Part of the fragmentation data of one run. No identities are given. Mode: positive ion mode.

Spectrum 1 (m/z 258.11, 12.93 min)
- 104.109 (1000)
- 229.029 (232)
- 125.002 (210)
- 91.056 (196)
- 76.041 (191)
- 258.114 (159)
- 86.098 (156)
- 214.006 (112)
- 81.072 (110)
- 211.019 (102)
- 95.087 (91)
- 186.011 (60)
- 132.083 (52)
- 60.082 (52)
- 67.056 (50)
- 231.027 (49)
- 55.056 (48)
- 242.001 (44)
- 57.071 (43)
- 184.076 (43)
- 75.028 (40)
- 137.017 (38)
- 113.875 (37)
- 97.067 (35)
- 230.033 (34)
- 216.003 (33)
- 109.103 (32)
- 107.088 (31)

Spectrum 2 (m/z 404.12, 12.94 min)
- 149.047 (1000)
- 74.098 (741)
- 151.026 (532)
- 72.046 (488)
- 91.056 (451)
- 274.110 (423)
- 150.046 (298)
- 114.057 (297)
- 360.240 (272)
- 361.243 (250)
- 97.030 (244)
- 151.042 (197)
- 199.115 (174)
- 81.071 (153)
- 96.046 (139)
- 161.062 (134)
- 152.026 (131)
- 362.242 (121)
- 159.082 (109)
- 167.058 (106)
- 156.095 (100)
- 143.087 (98)
- 95.087 (66)
- 79.056 (65)
- 107.087 (63)
- 140.036 (62)
- 93.072 (57)
- 230.120 (54)

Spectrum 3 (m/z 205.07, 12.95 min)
- 178.051 (1000)
- 149.025 (635)
- 132.047 (519)
- 113.878 (116)
- 89.975 (99)
- 57.072 (99)
- 104.051 (87)
- 89.080 (81)
- 81.095 (77)

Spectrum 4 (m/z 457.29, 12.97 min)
- 385.205 (1000)
- 183.093 (274)
- 159.094 (273)
- 185.110 (263)
- 197.110 (169)
- 295.125 (143)
- 168.083 (130)
- 130.067 (108)
- 113.874 (86)
- 181.091 (76)
- 72.882 (69)
- 123.852 (63)
- 68.940 (51)
- 56.975 (49)
- 52.012 (48)

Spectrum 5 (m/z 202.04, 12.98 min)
- 95.087 (1000)
- 98.986 (946)
- 81.072 (903)
- 67.056 (780)
- 55.056 (644)
- 105.072 (577)
- 91.056 (567)
- 93.072 (541)
- 157.052 (494)
- 115.041 (493)
- 119.087 (484)
- 69.071 (470)
- 79.056 (469)
- 107.087 (410)
- 68.999 (406)
- 83.087 (401)
- 133.051 (372)
- 145.103 (372)
- 121.103 (339)
- 131.087 (339)
- 109.103 (337)
- 97.103 (296)
- 111.082 (293)
- 159.119 (176)
- 175.114 (174)
- 129.072 (168)
- 147.119 (146)
- 129.020 (146)

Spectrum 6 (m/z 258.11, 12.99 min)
- 104.109 (1000)
- 229.029 (293)
- 86.098 (228)
- 76.041 (212)
- 91.056 (172)
- 125.002 (171)
- 258.113 (164)
- 214.005 (148)
- 67.056 (139)
- 95.087 (135)
- 211.018 (128)
- 242.000 (114)
- 57.071 (111)
- 81.072 (71)
- 184.076 (55)
- 60.082 (49)
- 75.028 (45)
- 132.082 (45)
- 216.003 (43)
- 137.018 (42)
- 89.978 (42)
- 113.875 (38)
- 231.027 (36)
- 229.138 (35)
- 203.109 (34)
- 165.012 (34)
- 231.104 (34)
- 121.104 (33)

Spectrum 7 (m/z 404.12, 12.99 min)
- 74.098 (1000)
- 149.047 (939)
- 151.026 (448)
- 199.114 (382)
- 274.110 (369)
- 97.030 (366)
- 361.244 (345)
- 91.056 (339)
- 360.241 (319)
- 150.047 (316)
- 72.046 (239)
- 114.057 (200)
- 81.071 (195)
- 151.044 (188)
- 105.072 (163)
- 152.026 (152)
- 362.242 (131)
- 95.087 (121)
- 137.062 (76)
- 171.119 (76)
- 189.166 (75)
- 79.056 (74)
- 159.083 (73)
- 227.109 (70)
- 67.056 (68)
- 119.087 (67)
- 93.071 (60)
- 129.072 (57)

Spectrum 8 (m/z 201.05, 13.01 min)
- 98.986 (1000)
- 95.087 (854)
- 81.072 (842)
- 67.056 (550)
- 88.077 (535)
- 145.103 (389)
- 55.056 (382)
- 69.072 (377)
- 109.103 (374)
- 57.071 (337)
- 91.056 (334)
- 119.087 (295)
- 159.119 (287)
- 105.072 (273)
- 102.093 (159)
- 131.088 (154)
- 70.075 (153)
- 93.072 (146)
- 101.061 (129)
- 71.051 (127)
- 89.978 (126)
- 69.035 (126)
- 79.056 (124)
- 137.098 (123)
- 107.087 (117)
- 83.087 (107)
- 113.062 (95)
- 57.035 (94)

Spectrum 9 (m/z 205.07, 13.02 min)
- 178.052 (1000)
- 132.046 (593)
- 149.026 (421)
- 72.882 (100)
- 160.041 (98)
- 85.031 (86)
- 118.161 (74)
- 128.032 (62)

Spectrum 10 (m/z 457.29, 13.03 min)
- 385.205 (1000)
- 185.110 (319)
- 159.094 (115)
- 183.094 (109)
- 386.209 (105)
- 197.110 (85)
- 198.117 (72)
- 184.102 (71)
- 120.974 (56)
- 352.687 (53)
- 267.086 (48)
- 264.326 (48)

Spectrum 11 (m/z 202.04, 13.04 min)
- 98.986 (1000)
- 81.072 (838)
- 95.087 (801)
- 67.056 (740)
- 91.056 (550)
- 105.072 (478)
- 55.056 (472)
- 79.056 (467)
- 93.072 (446)
- 69.071 (432)
- 145.103 (422)
- 83.087 (413)
- 107.088 (388)
- 157.052 (356)
- 109.103 (320)
- 121.103 (320)
- 159.119 (313)
- 97.103 (291)
- 117.072 (288)
- 133.103 (274)
- 129.072 (168)
- 119.087 (167)
- 131.087 (166)
- 139.114 (160)
- 133.052 (160)
- 71.051 (158)
- 68.999 (152)
- 115.041 (141)

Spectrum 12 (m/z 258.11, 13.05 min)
- 104.109 (1000)
- 229.028 (234)
- 76.041 (219)
- 86.098 (199)
- 125.002 (177)
- 258.114 (165)
- 91.056 (158)
- 95.087 (156)
- 214.005 (134)
- 231.026 (113)
- 81.072 (112)
- 242.001 (105)
- 60.082 (98)
- 67.056 (58)
- 211.018 (55)
- 57.071 (52)
- 109.103 (51)
- 186.010 (48)
- 230.033 (46)
- 216.003 (44)
- 75.028 (43)
- 184.076 (41)
- 93.072 (37)
- 179.036 (35)
- 137.017 (34)
- 132.083 (31)
- 103.056 (30)
- 229.136 (30)

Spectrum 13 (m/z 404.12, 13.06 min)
- 149.047 (1000)
- 74.098 (630)
- 151.026 (584)
- 361.244 (318)
- 150.047 (301)
- 199.114 (258)
- 360.241 (202)
- 91.056 (187)
- 97.030 (182)
- 151.043 (181)
- 167.058 (142)
- 362.241 (140)
- 152.027 (132)
- 81.072 (127)
- 95.087 (114)
- 93.072 (107)
- 159.083 (107)
- 79.056 (96)
- 153.023 (93)
- 143.087 (91)
- 165.072 (85)
- 72.046 (85)
- 189.167 (77)
- 227.109 (77)
- 171.119 (72)
- 69.035 (49)
- 181.104 (48)
- 274.111 (45)

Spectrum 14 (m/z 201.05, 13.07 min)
- 98.986 (1000)
- 67.056 (573)
- 95.087 (548)
- 81.072 (515)
- 88.077 (427)
- 109.103 (352)
- 145.103 (317)
- 91.056 (251)
- 69.071 (243)
- 57.071 (240)
- 55.056 (210)
- 102.093 (203)
- 93.071 (188)
- 79.056 (181)
- 105.071 (173)
- 119.087 (166)
- 137.098 (154)
- 127.018 (143)
- 159.119 (100)
- 74.062 (97)
- 131.087 (89)
- 113.061 (87)
- 69.035 (82)
- 70.075 (78)
- 109.067 (78)
- 83.087 (74)
- 107.087 (74)
- 108.046 (74)

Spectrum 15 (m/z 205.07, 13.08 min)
- 178.052 (1000)
- 132.046 (579)
- 149.025 (505)
- 85.030 (82)
- 57.071 (74)
- 104.051 (73)
- 121.030 (54)
- 144.046 (53)
- 113.876 (47)
- 80.962 (42)
- 114.062 (42)
- 93.072 (41)
- 91.959 (40)
- 72.883 (36)
- 52.966 (35)
- 67.056 (35)

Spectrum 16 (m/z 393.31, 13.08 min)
- 191.084 (1000)
- 149.025 (770)
- 74.098 (649)
- 375.144 (641)
- 154.000 (527)
- 81.072 (367)
- 95.087 (329)
- 347.235 (307)
- 222.152 (299)
- 67.056 (296)
- 150.028 (294)
- 79.056 (287)
- 91.056 (276)
- 73.030 (273)
- 71.051 (254)
- 69.072 (227)
- 83.051 (218)
- 75.028 (209)
- 109.103 (193)
- 113.875 (183)
- 178.001 (183)
- 97.067 (183)
- 343.770 (180)
- 288.199 (177)
- 137.061 (158)
- 229.066 (156)
- 159.118 (155)
- 89.976 (142)

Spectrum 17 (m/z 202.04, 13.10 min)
- 98.986 (1000)
- 81.072 (652)
- 95.087 (589)
- 67.056 (501)
- 105.072 (417)
- 69.071 (386)
- 55.056 (374)
- 119.088 (364)
- 157.052 (362)
- 91.056 (358)
- 93.072 (322)
- 145.104 (298)
- 115.041 (272)
- 109.103 (267)
- 79.056 (263)
- 131.088 (262)
- 107.087 (238)
- 125.099 (235)
- 83.087 (226)
- 68.999 (223)
- 117.072 (213)
- 97.103 (211)
- 133.103 (190)
- 159.119 (144)
- 133.052 (140)
- 71.051 (138)
- 129.072 (108)
- 111.083 (105)

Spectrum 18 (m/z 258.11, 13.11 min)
- 104.109 (1000)
- 125.002 (256)
- 86.098 (217)
- 229.029 (176)
- 76.041 (163)
- 95.087 (161)
- 91.056 (147)
- 214.005 (125)
- 211.019 (123)
- 81.071 (116)
- 242.002 (115)
- 67.056 (101)
- 109.103 (94)
- 57.072 (91)
- 60.082 (61)
- 69.071 (46)
- 98.986 (41)
- 83.087 (39)
- 230.033 (37)
- 55.056 (36)
- 186.009 (36)
- 105.035 (36)
- 93.071 (35)
- 129.072 (32)
- 83.051 (32)
- 195.995 (32)
- 97.103 (30)
- 117.072 (30)

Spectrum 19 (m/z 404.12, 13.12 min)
- 149.047 (1000)
- 74.098 (501)
- 151.026 (501)
- 361.244 (389)
- 150.047 (306)
- 360.241 (300)
- 199.114 (280)
- 97.030 (214)
- 151.043 (201)
- 91.056 (184)
- 95.087 (171)
- 81.072 (138)
- 362.242 (134)
- 167.058 (133)
- 189.167 (128)
- 143.087 (124)
- 156.095 (119)
- 93.072 (106)
- 171.119 (100)
- 159.083 (95)
- 67.056 (92)
- 105.072 (90)
- 153.023 (87)
- 137.062 (85)
- 152.026 (84)
- 125.062 (83)
- 169.037 (83)
- 72.046 (81)

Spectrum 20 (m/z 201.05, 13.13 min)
- 98.986 (1000)
- 88.078 (746)
- 95.087 (652)
- 81.072 (628)
- 67.056 (625)
- 55.056 (420)
- 69.071 (383)
- 145.103 (373)
- 57.071 (369)
- 102.093 (335)
- 119.088 (291)
- 109.103 (283)
- 91.056 (274)
- 69.035 (246)
- 79.056 (144)
- 93.072 (144)
- 159.119 (139)
- 117.072 (129)
- 105.072 (129)
- 137.098 (124)
- 71.051 (118)
- 70.075 (116)
- 123.118 (109)
- 74.062 (102)
- 85.030 (99)
- 97.066 (92)
- 131.087 (92)
- 127.017 (90)

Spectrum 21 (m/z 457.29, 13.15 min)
- 385.205 (1000)
- 185.110 (328)
- 159.094 (226)
- 198.118 (198)
- 197.111 (118)
- 183.094 (102)
- 168.083 (99)
- 386.212 (84)
- 292.010 (72)
- 358.972 (72)
- 455.512 (70)
- 309.143 (70)
- 184.102 (63)
- 178.036 (62)
- 418.836 (62)
- 402.133 (60)
- 72.881 (55)
- 230.836 (54)
- 88.975 (51)
- 117.054 (50)
- 50.066 (50)
- 64.051 (46)

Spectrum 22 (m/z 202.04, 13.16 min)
- 98.986 (1000)
- 81.072 (761)
- 95.087 (688)
- 67.056 (643)
- 55.056 (494)
- 79.056 (439)
- 91.056 (414)
- 107.088 (402)
- 119.087 (379)
- 105.072 (379)
- 93.072 (378)
- 133.052 (353)
- 109.103 (342)
- 69.071 (274)
- 145.104 (274)
- 121.103 (253)
- 117.072 (244)
- 157.052 (232)
- 131.087 (201)
- 83.087 (199)
- 133.103 (146)
- 68.999 (146)
- 159.119 (145)
- 115.041 (126)
- 69.035 (124)
- 175.115 (118)
- 115.056 (116)
- 143.087 (115)

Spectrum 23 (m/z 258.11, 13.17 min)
- 104.109 (1000)
- 229.029 (179)
- 86.098 (177)
- 125.002 (174)
- 95.087 (167)
- 214.006 (163)
- 258.113 (162)
- 81.072 (141)
- 57.071 (107)
- 76.041 (107)
- 91.056 (91)
- 60.082 (90)
- 241.998 (76)
- 241.064 (49)
- 231.026 (48)
- 67.056 (44)
- 75.028 (44)
- 211.019 (40)
- 105.072 (39)
- 69.072 (37)
- 93.072 (34)
- 179.037 (33)
- 55.056 (33)
- 195.057 (31)
- 107.087 (30)
- 122.026 (30)
- 213.094 (29)
- 79.056 (28)

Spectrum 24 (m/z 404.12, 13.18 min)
- 149.047 (1000)
- 151.026 (402)
- 361.244 (393)
- 74.098 (342)
- 360.241 (316)
- 150.047 (284)
- 199.114 (223)
- 362.241 (175)
- 151.043 (161)
- 97.030 (154)
- 95.087 (150)
- 81.072 (148)
- 167.058 (119)
- 152.027 (115)
- 189.167 (110)
- 91.056 (110)
- 93.072 (97)
- 153.023 (81)
- 79.056 (80)
- 119.088 (79)
- 137.062 (75)
- 105.072 (74)
- 125.062 (74)
- 227.110 (74)
- 67.056 (73)
- 159.083 (67)
- 107.087 (64)
- 251.110 (43)

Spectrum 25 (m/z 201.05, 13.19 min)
- 98.986 (1000)
- 95.087 (631)
- 81.071 (337)
- 67.056 (279)
- 89.978 (251)
- 113.878 (226)
- 119.088 (217)
- 88.077 (213)
- 55.056 (196)
- 112.992 (195)
- 93.072 (184)
- 57.071 (167)
- 70.908 (155)

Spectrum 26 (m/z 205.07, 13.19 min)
- 178.052 (1000)
- 132.046 (545)
- 149.026 (392)
- 57.071 (100)
- 144.046 (93)
- 85.030 (92)
- 176.863 (64)
- 113.877 (61)
- 133.171 (55)
- 72.880 (53)

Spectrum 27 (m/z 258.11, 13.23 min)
- 104.109 (1000)
- 241.064 (257)
- 125.002 (216)
- 86.098 (184)
- 229.029 (184)
- 195.057 (162)
- 95.087 (146)
- 76.041 (125)
- 214.005 (106)
- 91.056 (105)
- 122.025 (104)
- 67.056 (94)
- 93.072 (89)
- 242.001 (87)
- 81.072 (84)
- 57.071 (82)
- 60.082 (46)
- 211.018 (44)
- 79.056 (44)
- 231.026 (43)
- 69.071 (42)
- 184.075 (40)
- 75.028 (39)
- 105.071 (37)
- 120.046 (35)
- 216.003 (33)
- 179.037 (33)
- 109.103 (30)

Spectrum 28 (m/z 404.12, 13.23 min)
- 149.047 (1000)
- 151.026 (400)
- 361.244 (355)
- 360.240 (334)
- 74.098 (325)
- 150.047 (245)
- 151.043 (185)
- 152.025 (175)
- 362.243 (156)
- 199.115 (132)
- 81.072 (127)
- 91.056 (123)
- 189.167 (114)
- 97.030 (112)
- 167.058 (109)
- 95.087 (107)
- 153.024 (87)
- 93.072 (80)
- 79.056 (79)
- 105.072 (77)
- 143.088 (76)
- 119.088 (45)
- 159.083 (43)
- 107.087 (42)
- 169.037 (39)
- 139.114 (37)
- 67.056 (37)
- 227.112 (36)

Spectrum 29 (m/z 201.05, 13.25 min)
- 98.986 (1000)
- 88.077 (568)
- 67.056 (455)
- 95.087 (385)
- 145.103 (359)
- 81.072 (348)
- 69.071 (328)
- 57.071 (321)
- 102.093 (303)
- 105.072 (256)
- 91.056 (168)
- 74.062 (158)
- 55.056 (148)
- 127.018 (147)
- 93.072 (141)
- 79.056 (130)
- 159.119 (115)
- 69.035 (108)
- 113.875 (105)
- 119.087 (103)
- 117.072 (99)
- 71.051 (85)
- 107.087 (76)
- 108.046 (75)
- 72.880 (68)
- 121.103 (68)
- 83.051 (66)

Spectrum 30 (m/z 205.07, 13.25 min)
- 178.052 (1000)
- 132.046 (626)
- 149.025 (590)
- 57.071 (83)
- 81.034 (67)
- 85.030 (60)
- 127.161 (58)
- 113.876 (55)
- 121.031 (46)
- 89.977 (44)
- 133.835 (44)
- 77.085 (43)

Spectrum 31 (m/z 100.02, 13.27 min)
- 69.035 (1000)
- 55.056 (969)
- 83.087 (741)
- 81.072 (472)
- 83.051 (360)
- 71.051 (168)
- 58.067 (138)
- 59.051 (122)
- 55.019 (98)
- 70.038 (60)
- 71.014 (57)
- 54.897 (56)
- 52.910 (49)

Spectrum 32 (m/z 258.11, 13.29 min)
- 104.109 (1000)
- 241.064 (377)
- 76.041 (216)
- 195.057 (201)
- 125.002 (184)
- 258.113 (183)
- 86.098 (180)
- 122.026 (178)
- 95.087 (142)
- 60.082 (125)
- 91.056 (111)
- 81.071 (94)
- 69.071 (91)
- 229.030 (84)
- 57.071 (58)
- 67.056 (56)
- 184.076 (54)
- 120.046 (53)
- 175.041 (53)
- 199.115 (49)
- 242.000 (47)
- 93.072 (46)
- 214.005 (44)
- 211.019 (43)
- 107.087 (38)
- 75.028 (38)
- 231.026 (37)
- 83.087 (33)

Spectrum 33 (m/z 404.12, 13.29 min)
- 149.047 (1000)
- 151.026 (564)
- 361.243 (354)
- 150.047 (311)
- 360.241 (298)
- 74.098 (195)
- 151.043 (188)
- 362.240 (182)
- 152.027 (165)
- 91.056 (127)
- 169.036 (127)
- 81.072 (116)
- 153.023 (109)
- 167.058 (109)
- 199.115 (106)
- 97.030 (106)
- 189.166 (80)
- 95.087 (78)
- 93.072 (73)
- 67.056 (70)
- 143.088 (67)
- 79.056 (65)
- 119.087 (65)
- 105.072 (65)
- 227.110 (64)
- 107.087 (63)
- 131.087 (34)
- 184.091 (31)

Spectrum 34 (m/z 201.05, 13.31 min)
- 98.986 (1000)
- 88.078 (381)
- 67.056 (336)
- 95.087 (311)
- 57.071 (294)
- 81.072 (276)
- 145.103 (256)
- 69.072 (218)
- 102.093 (212)
- 108.046 (206)
- 91.056 (183)
- 127.017 (181)
- 109.103 (181)
- 159.119 (164)
- 55.056 (160)
- 119.087 (156)
- 105.071 (141)
- 74.062 (129)
- 93.071 (128)
- 131.087 (117)
- 79.056 (108)
- 69.035 (108)
- 70.075 (102)
- 168.105 (56)
- 117.072 (53)
- 159.082 (51)
- 83.051 (49)
- 107.087 (49)

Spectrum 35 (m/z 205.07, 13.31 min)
- 178.052 (1000)
- 132.046 (620)
- 149.025 (615)
- 57.071 (108)
- 144.046 (102)
- 121.031 (97)
- 160.042 (79)
- 89.977 (70)
- 105.071 (61)
- 127.009 (51)
- 95.078 (48)

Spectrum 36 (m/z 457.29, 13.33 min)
- 385.205 (1000)
- 185.109 (308)
- 159.093 (118)
- 183.094 (114)
- 197.110 (108)
- 168.083 (104)
- 386.209 (94)
- 72.879 (83)
- 390.066 (72)
- 358.911 (70)
- 148.949 (64)
- 342.991 (63)
- 198.119 (63)
- 89.976 (60)
- 142.984 (58)
- 110.875 (55)

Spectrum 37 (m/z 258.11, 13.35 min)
- 104.109 (1000)
- 241.063 (427)
- 195.058 (227)
- 125.001 (225)
- 258.112 (219)
- 122.025 (186)
- 86.098 (177)
- 76.041 (174)
- 95.087 (149)
- 229.029 (146)
- 81.072 (106)
- 109.103 (102)
- 120.046 (96)
- 67.056 (96)
- 60.082 (93)
- 91.056 (59)
- 57.071 (55)
- 184.076 (51)
- 214.004 (44)
- 105.072 (43)
- 241.039 (42)
- 75.028 (42)
- 223.054 (41)
- 93.071 (41)
- 199.114 (38)
- 79.056 (38)
- 241.031 (37)
- 107.087 (37)

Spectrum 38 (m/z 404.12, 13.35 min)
- 149.047 (1000)
- 151.026 (573)
- 361.243 (316)
- 150.046 (314)
- 360.241 (257)
- 152.026 (188)
- 151.044 (187)
- 74.098 (165)
- 362.240 (157)
- 167.058 (123)
- 169.037 (112)
- 153.023 (102)
- 81.072 (89)
- 91.056 (74)
- 97.030 (74)
- 199.115 (66)
- 79.056 (61)
- 93.072 (58)
- 67.056 (52)
- 95.087 (48)
- 168.058 (44)
- 73.048 (26)
- 125.061 (25)
- 119.087 (25)
- 143.088 (25)
- 170.037 (25)
- 274.110 (25)
- 107.087 (24)

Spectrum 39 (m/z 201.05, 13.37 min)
- 98.986 (1000)
- 67.056 (458)
- 81.071 (435)
- 88.078 (427)
- 109.103 (409)
- 57.071 (406)
- 95.087 (366)
- 69.072 (315)
- 55.056 (163)
- 127.018 (127)
- 159.119 (125)
- 57.035 (122)
- 83.051 (122)
- 145.103 (120)
- 121.103 (111)
- 79.056 (108)
- 102.094 (105)
- 70.075 (93)
- 91.056 (90)
- 119.088 (87)
- 93.072 (87)
- 71.051 (86)
- 72.879 (79)

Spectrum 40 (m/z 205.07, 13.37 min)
- 149.025 (1000)
- 178.052 (854)
- 132.046 (713)
- 89.976 (97)
- 193.913 (92)
- 72.882 (84)
- 113.875 (83)
- 85.030 (77)

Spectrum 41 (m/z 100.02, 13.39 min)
- 69.035 (1000)
- 55.056 (790)
- 83.087 (724)
- 83.051 (351)
- 58.067 (320)
- 81.071 (161)
- 71.051 (95)
- 79.056 (68)
- 53.040 (68)
- 55.019 (62)
- 53.029 (61)
- 59.051 (57)

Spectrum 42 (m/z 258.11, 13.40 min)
- 104.109 (1000)
- 241.064 (626)
- 241.029 (576)
- 195.058 (267)
- 181.008 (264)
- 122.026 (253)
- 213.034 (239)
- 76.041 (229)
- 258.113 (220)
- 95.087 (209)
- 125.001 (203)
- 153.012 (197)
- 86.098 (157)
- 91.056 (136)
- 81.071 (122)
- 199.114 (120)
- 226.005 (113)
- 57.071 (99)
- 184.076 (98)
- 60.082 (97)
- 67.056 (94)
- 107.087 (89)
- 163.041 (85)
- 125.017 (78)
- 229.028 (55)
- 75.028 (50)
- 120.046 (49)
- 214.006 (48)

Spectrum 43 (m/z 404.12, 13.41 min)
- 149.047 (1000)
- 151.026 (504)
- 361.243 (296)
- 150.046 (272)
- 360.240 (251)
- 151.043 (157)
- 152.025 (114)
- 362.240 (106)
- 167.058 (102)
- 153.023 (101)
- 74.098 (99)
- 169.037 (74)
- 105.072 (58)
- 97.030 (56)
- 81.071 (55)
- 199.115 (54)
- 91.056 (32)
- 93.072 (25)
- 168.059 (25)
- 95.087 (22)

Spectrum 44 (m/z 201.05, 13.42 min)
- 98.986 (1000)
- 67.056 (962)
- 109.103 (858)
- 81.072 (663)
- 57.071 (588)
- 131.087 (356)
- 88.077 (354)
- 69.071 (353)
- 95.087 (311)
- 159.119 (308)
- 102.093 (285)
- 55.056 (236)
- 57.035 (228)
- 145.104 (192)
- 79.056 (190)
- 93.072 (161)
- 105.071 (149)
- 71.051 (148)
- 91.056 (139)
- 150.117 (134)
- 93.098 (133)
- 81.114 (128)
- 69.035 (126)

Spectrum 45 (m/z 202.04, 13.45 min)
- 98.986 (1000)
- 67.056 (654)
- 95.087 (618)
- 109.103 (615)
- 105.072 (475)
- 81.072 (468)
- 107.087 (396)
- 131.088 (378)
- 57.071 (350)
- 145.103 (343)
- 55.056 (340)
- 79.056 (318)
- 157.052 (313)
- 93.072 (312)
- 91.056 (289)
- 119.087 (289)
- 147.119 (278)
- 97.103 (245)
- 83.087 (173)
- 159.119 (170)
- 69.071 (169)
- 68.999 (151)
- 117.072 (146)
- 83.051 (144)
- 133.103 (141)
- 129.072 (140)
- 129.020 (136)
- 108.046 (134)

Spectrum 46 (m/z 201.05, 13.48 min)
- 98.986 (1000)
- 67.056 (734)
- 109.103 (637)
- 57.071 (568)
- 81.072 (475)
- 88.077 (409)
- 95.087 (379)
- 69.072 (195)
- 55.056 (189)
- 131.087 (174)
- 74.062 (146)
- 102.093 (142)
- 89.977 (139)
- 113.876 (130)
- 70.075 (128)
- 72.882 (117)
- 69.035 (115)
- 159.119 (115)
- 108.046 (115)
- 93.072 (111)
- 145.103 (110)
- 113.061 (110)
- 198.220 (102)
- 83.087 (98)
- 126.966 (92)
- 91.056 (89)
- 119.087 (82)
- 86.912 (75)

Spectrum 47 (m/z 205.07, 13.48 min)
- 149.025 (1000)
- 178.052 (998)
- 132.047 (885)
- 57.071 (148)
- 121.030 (139)
- 85.030 (126)
- 144.045 (104)
- 104.051 (101)
- 72.879 (92)
- 79.056 (74)
- 202.012 (71)
- 81.030 (70)

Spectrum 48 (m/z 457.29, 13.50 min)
- 385.205 (1000)
- 183.095 (225)
- 185.110 (187)
- 386.211 (185)
- 197.110 (170)
- 159.094 (164)
- 198.117 (84)
- 184.102 (76)
- 323.158 (75)
- 130.067 (55)
- 307.683 (51)
- 152.177 (49)
- 181.090 (48)
- 113.875 (47)
- 168.083 (45)
- 131.155 (42)

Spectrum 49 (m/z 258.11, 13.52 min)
- 241.029 (1000)
- 104.109 (861)
- 213.033 (445)
- 181.008 (368)
- 153.013 (330)
- 241.064 (152)
- 76.041 (146)
- 163.041 (145)
- 125.002 (125)
- 86.098 (112)
- 195.058 (102)
- 226.007 (90)
- 72.880 (85)
- 91.056 (85)
- 122.026 (76)
- 258.112 (74)
- 113.871 (70)
- 113.878 (62)
- 60.082 (55)
- 63.883 (54)
- 104.056 (53)
- 71.968 (51)
- 64.080 (47)

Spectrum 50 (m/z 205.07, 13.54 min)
- 149.025 (1000)
- 178.052 (958)
- 132.046 (257)
- 89.975 (165)
- 57.071 (125)
- 81.076 (108)
- 96.973 (94)

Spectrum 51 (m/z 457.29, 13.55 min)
- 385.206 (1000)
- 185.109 (314)
- 197.110 (90)
- 159.094 (87)
- 183.094 (74)
- 198.118 (74)
- 386.211 (69)
- 181.090 (66)
- 168.083 (65)
- 113.877 (65)
- 450.772 (62)
- 244.868 (61)
- 236.205 (55)
- 385.862 (54)
- 223.808 (49)
- 89.975 (47)
- 188.183 (44)
- 130.848 (44)
- 80.874 (42)
- 75.009 (36)

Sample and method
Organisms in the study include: Bacteria, Fungi
Mass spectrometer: Q Exactive Plus
Study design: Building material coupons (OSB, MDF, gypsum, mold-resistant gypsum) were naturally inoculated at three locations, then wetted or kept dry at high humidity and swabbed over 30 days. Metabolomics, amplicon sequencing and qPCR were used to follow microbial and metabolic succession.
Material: building material coupon swab
Setting: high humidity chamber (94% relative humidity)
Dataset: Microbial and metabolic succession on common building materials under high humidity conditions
